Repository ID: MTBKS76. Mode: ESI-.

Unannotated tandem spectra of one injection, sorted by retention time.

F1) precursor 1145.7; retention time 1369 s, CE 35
mz,intensity
857.3,15
962.4,7
982.1,27
1041.1,100
1041.7,12
1081.4,87
1097.0,9
1098.6,41
1099.3,30
1123.6,22

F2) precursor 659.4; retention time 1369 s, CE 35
mz,intensity
418.2,3
590.6,2
591.9,2
599.3,100
600.4,34
611.9,2
613.1,3

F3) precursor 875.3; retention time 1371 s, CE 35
mz,intensity
625.9,3
668.1,8
709.5,3
710.1,22
727.8,100
828.2,15
828.9,77

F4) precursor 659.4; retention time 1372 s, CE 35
mz,intensity
599.3,100
600.3,33
612.9,2

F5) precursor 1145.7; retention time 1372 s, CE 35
mz,intensity
925.1,13
991.5,9
1031.6,9
1041.4,100
1047.8,14
1055.2,10
1081.4,31
1098.4,22
1099.1,41
1121.8,9

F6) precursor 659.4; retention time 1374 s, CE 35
mz,intensity
599.3,100
600.3,32
611.8,3

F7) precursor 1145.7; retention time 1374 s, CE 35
mz,intensity
857.2,18
957.4,7
1041.2,100
1081.6,15
1098.8,64
1099.8,15
1100.6,9
1103.6,8
1113.3,9
1125.8,10

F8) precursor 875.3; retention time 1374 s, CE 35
mz,intensity
625.9,3
668.1,9
710.1,22
727.8,100
828.7,81

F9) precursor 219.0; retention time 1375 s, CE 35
mz,intensity
160.9,100
161.8,5
172.9,3
174.9,4

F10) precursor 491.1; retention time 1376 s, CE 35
mz,intensity
292.9,100
294.0,6
328.1,3
413.0,3
422.6,2
444.0,7
444.8,37

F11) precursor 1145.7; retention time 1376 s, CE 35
mz,intensity
857.3,9
925.0,8
1002.9,6
1034.1,6
1040.8,83
1041.4,100
1081.5,6
1097.3,16
1098.5,33
1125.0,7

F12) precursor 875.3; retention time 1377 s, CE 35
mz,intensity
625.8,7
668.2,10
710.0,23
727.8,100
828.7,83

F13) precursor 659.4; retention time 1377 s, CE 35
mz,intensity
591.0,2
599.2,100
600.3,34
611.7,4
612.9,4

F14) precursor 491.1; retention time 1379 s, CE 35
mz,intensity
293.0,100
294.1,6
413.0,3
444.6,47
445.7,4

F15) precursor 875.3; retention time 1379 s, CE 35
mz,intensity
625.9,4
668.2,10
710.0,19
727.8,100
728.9,2
828.7,83

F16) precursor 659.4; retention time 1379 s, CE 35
mz,intensity
599.3,100
600.3,37
611.8,4
613.0,3

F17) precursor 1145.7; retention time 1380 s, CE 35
mz,intensity
678.9,9
890.9,7
1000.9,7
1003.1,6
1008.3,7
1041.3,100
1081.5,12
1098.3,15
1099.2,29
1114.0,8

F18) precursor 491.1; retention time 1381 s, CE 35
mz,intensity
293.0,100
294.0,7
413.0,6
444.0,7
444.7,33
445.7,3

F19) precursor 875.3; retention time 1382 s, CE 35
mz,intensity
625.9,4
668.2,10
710.0,19
727.8,100
827.8,7
828.7,72

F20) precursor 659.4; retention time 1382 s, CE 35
mz,intensity
589.9,3
599.3,100
600.3,38
611.7,6
612.7,4

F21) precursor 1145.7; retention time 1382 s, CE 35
mz,intensity
619.1,13
678.9,24
841.1,15
991.5,12
1003.3,13
1041.3,100
1081.3,19
1098.6,53
1099.4,13
1122.1,13

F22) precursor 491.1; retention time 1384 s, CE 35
mz,intensity
292.9,100
293.9,6
328.0,2
413.1,4
444.2,7
444.8,34
445.8,3

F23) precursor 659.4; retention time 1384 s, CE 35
mz,intensity
592.0,3
599.3,100
600.3,33
611.7,5
613.2,4

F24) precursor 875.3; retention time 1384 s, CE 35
mz,intensity
625.7,5
668.1,9
710.0,26
727.3,13
728.0,100
828.2,28
828.8,79

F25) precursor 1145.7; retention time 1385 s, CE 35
mz,intensity
620.7,16
678.8,14
841.1,13
926.1,10
1003.1,19
1004.3,22
1041.2,100
1081.7,31
1098.9,24
1099.6,16

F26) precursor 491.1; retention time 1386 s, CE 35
mz,intensity
293.0,100
294.0,8
413.1,4
444.1,7
444.7,36
445.7,3

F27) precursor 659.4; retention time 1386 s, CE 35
mz,intensity
589.9,3
599.4,100
600.4,38
611.7,4
612.7,2
613.4,3

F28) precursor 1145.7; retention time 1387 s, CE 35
mz,intensity
679.1,48
841.0,49
970.4,13
1003.2,66
1040.9,74
1041.5,100
1081.4,28
1098.2,33
1099.0,57
1127.4,41

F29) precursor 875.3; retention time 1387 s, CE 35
mz,intensity
625.7,3
668.3,8
710.0,15
727.8,100
827.5,2
828.4,29
829.0,56

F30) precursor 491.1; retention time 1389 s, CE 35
mz,intensity
292.9,100
294.0,9
328.0,2
413.1,3
444.6,45
445.8,5

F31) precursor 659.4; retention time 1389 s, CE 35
mz,intensity
589.9,3
599.3,100
600.4,31
611.8,3

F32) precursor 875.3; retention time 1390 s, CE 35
mz,intensity
625.8,6
668.2,12
709.4,2
710.1,23
727.8,100
728.8,2
828.7,92

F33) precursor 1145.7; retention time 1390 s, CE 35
mz,intensity
618.8,13
790.0,13
841.2,36
842.2,18
1003.2,19
1041.4,100
1081.5,41
1099.1,45
1113.3,39
1127.4,23

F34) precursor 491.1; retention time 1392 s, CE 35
mz,intensity
149.0,2
292.9,100
294.0,7
328.2,3
354.9,3
413.1,3
422.7,4
444.6,47
445.7,8

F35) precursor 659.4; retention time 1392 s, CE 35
mz,intensity
589.9,2
599.3,100
600.3,35
611.6,2
612.9,2

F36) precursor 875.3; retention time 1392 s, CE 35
mz,intensity
625.8,4
668.1,8
710.0,24
727.8,100
828.7,90

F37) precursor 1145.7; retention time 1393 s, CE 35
mz,intensity
660.0,8
841.0,13
1002.9,11
1041.3,100
1078.3,10
1081.8,22
1097.9,20
1099.0,32
1113.2,10
1129.1,9

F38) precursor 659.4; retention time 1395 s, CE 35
mz,intensity
599.3,100
600.3,35
612.9,2
613.7,2

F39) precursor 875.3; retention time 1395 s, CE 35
mz,intensity
625.8,4
668.2,9
710.0,24
727.8,100
728.9,2
828.1,10
828.8,79

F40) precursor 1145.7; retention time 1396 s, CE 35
mz,intensity
678.9,11
781.0,9
841.0,11
923.3,14
1003.1,30
1041.2,100
1097.1,11
1097.9,16
1099.1,16
1100.1,11

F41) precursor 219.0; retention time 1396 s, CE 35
mz,intensity
160.8,100
161.9,6
172.8,3
174.8,3

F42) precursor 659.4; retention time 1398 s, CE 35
mz,intensity
599.3,100
600.4,31

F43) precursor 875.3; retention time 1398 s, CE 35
mz,intensity
625.8,5
668.1,10
710.1,21
727.8,100
827.4,2
828.7,88

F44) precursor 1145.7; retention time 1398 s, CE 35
mz,intensity
781.1,12
841.1,20
925.2,14
944.2,13
1041.0,100
1081.5,33
1097.5,12
1098.9,86
1100.1,13
1114.4,18

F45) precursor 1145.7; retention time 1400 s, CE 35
mz,intensity
678.9,18
841.2,22
857.2,16
885.1,10
989.5,11
1003.1,12
1041.1,100
1081.2,68
1098.9,51
1113.7,12

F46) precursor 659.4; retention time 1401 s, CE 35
mz,intensity
589.7,2
599.3,100
600.2,34
613.3,3

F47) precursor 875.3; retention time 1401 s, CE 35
mz,intensity
625.7,8
668.1,17
709.9,29
727.2,9
727.9,100
828.2,19
828.8,76

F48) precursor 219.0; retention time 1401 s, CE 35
mz,intensity
160.9,100
162.0,6
173.0,3
175.0,3

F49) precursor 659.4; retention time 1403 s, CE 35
mz,intensity
589.9,3
599.3,100
600.3,31
613.0,3

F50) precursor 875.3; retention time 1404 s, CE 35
mz,intensity
625.9,4
668.1,8
709.9,20
727.8,100
810.6,2
828.1,14
828.8,72

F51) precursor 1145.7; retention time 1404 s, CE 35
mz,intensity
857.5,8
904.6,10
923.6,6
1020.9,7
1041.3,100
1078.9,5
1081.3,13
1098.7,24
1099.5,6
1125.5,8

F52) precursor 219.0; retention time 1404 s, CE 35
mz,intensity
160.9,100
161.9,6
173.0,3
175.0,4

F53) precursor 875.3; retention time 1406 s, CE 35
mz,intensity
625.6,4
668.1,11
710.1,25
727.8,100
827.2,3
828.7,90

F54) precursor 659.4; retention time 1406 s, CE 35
mz,intensity
589.8,2
599.3,100
600.3,37
611.9,2
613.2,3

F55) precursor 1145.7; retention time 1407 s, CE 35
mz,intensity
857.5,14
904.7,12
925.0,18
1041.2,100
1068.4,9
1076.7,9
1081.1,16
1094.1,13
1098.7,41
1100.3,11

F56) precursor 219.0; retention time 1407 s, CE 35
mz,intensity
160.9,100
161.8,7
172.8,3
174.9,3

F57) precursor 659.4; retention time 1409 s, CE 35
mz,intensity
599.3,100
600.3,32
613.1,3

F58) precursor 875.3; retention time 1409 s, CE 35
mz,intensity
625.7,2
668.1,10
710.1,18
727.8,100
828.2,17
828.8,59

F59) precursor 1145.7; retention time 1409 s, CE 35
mz,intensity
796.1,5
805.2,5
857.6,9
922.9,6
1041.2,100
1081.4,14
1098.3,18
1099.0,12
1100.0,6
1114.6,8

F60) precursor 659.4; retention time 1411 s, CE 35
mz,intensity
590.0,3
599.3,100
600.3,34
613.1,5

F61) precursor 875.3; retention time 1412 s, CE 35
mz,intensity
625.9,6
668.1,10
710.1,25
727.2,9
727.9,100
827.4,3
828.7,81

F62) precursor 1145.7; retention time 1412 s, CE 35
mz,intensity
601.7,10
727.6,7
857.3,10
923.1,9
1041.1,100
1081.5,40
1083.6,7
1098.8,57
1119.4,7
1125.3,6

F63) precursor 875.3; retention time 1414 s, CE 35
mz,intensity
625.7,5
668.0,10
709.5,3
710.1,17
727.8,100
828.0,12
828.8,79

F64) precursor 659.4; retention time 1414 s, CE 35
mz,intensity
590.0,3
599.3,100
600.4,28

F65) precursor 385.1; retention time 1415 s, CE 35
mz,intensity
222.9,14
265.0,76
266.0,7
277.0,7
295.0,100
296.0,9
325.1,59
326.1,7
347.8,6
367.0,7

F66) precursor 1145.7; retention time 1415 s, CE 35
mz,intensity
973.0,6
983.3,6
1041.3,100
1074.5,5
1076.7,7
1081.6,26
1098.4,28
1099.1,55
1101.7,6
1124.8,5

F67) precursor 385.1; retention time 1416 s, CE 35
mz,intensity
223.0,14
247.0,5
265.0,85
266.1,9
277.1,6
295.0,100
296.1,11
325.0,65
326.1,7
366.9,6

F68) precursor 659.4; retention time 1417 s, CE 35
mz,intensity
589.9,3
599.3,100
600.4,36
612.1,2
613.4,3

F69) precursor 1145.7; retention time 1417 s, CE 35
mz,intensity
589.0,7
803.9,7
948.5,8
992.2,8
1041.1,100
1041.8,15
1081.4,40
1098.2,7
1099.1,36
1121.6,8

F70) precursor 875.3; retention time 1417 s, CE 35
mz,intensity
625.4,3
626.0,4
668.2,9
710.0,25
727.2,11
727.8,100
828.1,14
828.8,87

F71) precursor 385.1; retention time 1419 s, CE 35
mz,intensity
223.1,15
247.0,5
265.0,79
266.0,7
276.9,7
295.0,100
296.1,12
325.0,58
326.0,8
366.9,8

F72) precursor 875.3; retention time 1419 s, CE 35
mz,intensity
625.7,6
668.3,8
710.0,22
727.8,100
828.7,83

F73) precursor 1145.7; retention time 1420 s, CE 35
mz,intensity
925.3,9
1040.5,13
1041.3,100
1081.5,42
1097.5,25
1098.5,16
1099.2,39
1109.6,12
1124.0,16
1125.8,16

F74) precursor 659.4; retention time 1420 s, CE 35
mz,intensity
599.3,100
600.3,30
611.8,3

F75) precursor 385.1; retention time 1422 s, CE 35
mz,intensity
223.0,12
265.0,83
266.1,8
277.0,6
295.0,100
296.1,9
325.0,67
326.0,6
347.8,4
367.1,6

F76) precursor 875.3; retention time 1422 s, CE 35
mz,intensity
625.6,4
668.2,10
710.0,20
727.8,100
828.7,99

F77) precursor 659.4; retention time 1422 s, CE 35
mz,intensity
599.3,100
600.4,34
613.1,3

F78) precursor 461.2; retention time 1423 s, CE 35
mz,intensity
402.8,7
415.0,100
416.0,10

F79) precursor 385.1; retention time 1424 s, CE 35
mz,intensity
223.0,13
265.0,74
266.1,9
277.0,6
295.0,100
296.0,10
325.0,62
326.0,7
348.0,5
367.0,6

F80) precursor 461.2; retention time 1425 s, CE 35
mz,intensity
402.8,8
415.0,100
415.9,8

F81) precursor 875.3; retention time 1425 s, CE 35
mz,intensity
625.8,7
668.2,8
710.1,22
727.8,100
828.1,13
828.8,74

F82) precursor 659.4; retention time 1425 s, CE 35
mz,intensity
589.9,3
599.3,100
600.3,35
613.0,2

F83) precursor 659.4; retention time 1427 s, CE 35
mz,intensity
599.3,100
600.4,26
611.8,3

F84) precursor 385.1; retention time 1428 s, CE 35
mz,intensity
223.1,16
265.0,90
266.1,7
277.0,7
295.0,100
296.1,10
325.0,67
326.0,9
347.8,10
367.0,5

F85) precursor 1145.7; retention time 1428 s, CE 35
mz,intensity
679.1,8
680.1,7
981.9,10
986.2,8
1041.0,100
1081.5,31
1084.6,12
1098.3,26
1099.0,53
1125.9,11

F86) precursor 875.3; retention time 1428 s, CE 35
mz,intensity
625.7,5
668.1,9
710.0,22
727.8,100
828.7,92

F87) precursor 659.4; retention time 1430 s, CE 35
mz,intensity
590.1,3
599.3,100
600.4,27
613.0,2

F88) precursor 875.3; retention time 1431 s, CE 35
mz,intensity
625.8,3
668.1,7
709.9,25
727.9,100
810.7,2
828.1,9
828.8,75

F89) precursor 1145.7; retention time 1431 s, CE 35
mz,intensity
588.3,7
900.9,6
925.2,8
939.2,10
1041.2,100
1081.7,10
1097.4,6
1098.4,27
1099.1,28
1127.0,8

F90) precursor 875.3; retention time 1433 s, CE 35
mz,intensity
625.8,3
668.0,8
710.0,24
727.8,100
828.7,87

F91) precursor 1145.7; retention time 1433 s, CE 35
mz,intensity
924.5,6
1026.3,5
1041.2,100
1048.1,4
1077.4,5
1081.5,10
1097.7,6
1099.0,13
1101.7,6
1121.4,5

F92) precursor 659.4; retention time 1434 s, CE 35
mz,intensity
589.8,4
599.3,100
600.3,36
611.9,3
613.4,3

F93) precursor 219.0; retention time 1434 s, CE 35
mz,intensity
160.9,100
161.9,6
173.0,3
174.9,4

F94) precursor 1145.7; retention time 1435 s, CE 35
mz,intensity
707.5,6
857.3,26
878.9,7
1041.3,100
1055.3,6
1069.5,8
1081.3,16
1098.2,17
1099.0,27
1122.4,5

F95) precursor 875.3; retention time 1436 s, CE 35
mz,intensity
625.7,6
668.1,12
710.1,29
727.3,12
727.9,100
828.0,7
828.9,92

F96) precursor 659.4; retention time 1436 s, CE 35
mz,intensity
590.1,3
599.3,100
600.3,33
613.1,2

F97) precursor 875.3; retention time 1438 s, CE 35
mz,intensity
625.8,6
668.0,10
710.0,24
727.8,100
810.4,3
828.7,92

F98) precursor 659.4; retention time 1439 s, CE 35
mz,intensity
599.3,100
600.4,33
611.8,2
613.0,3

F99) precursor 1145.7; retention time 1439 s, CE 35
mz,intensity
723.3,8
742.8,11
841.5,9
1003.3,6
1005.2,9
1041.2,100
1081.5,33
1097.3,11
1098.9,93
1126.0,8

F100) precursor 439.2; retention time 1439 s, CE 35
mz,intensity
219.0,7
393.1,100
394.1,14
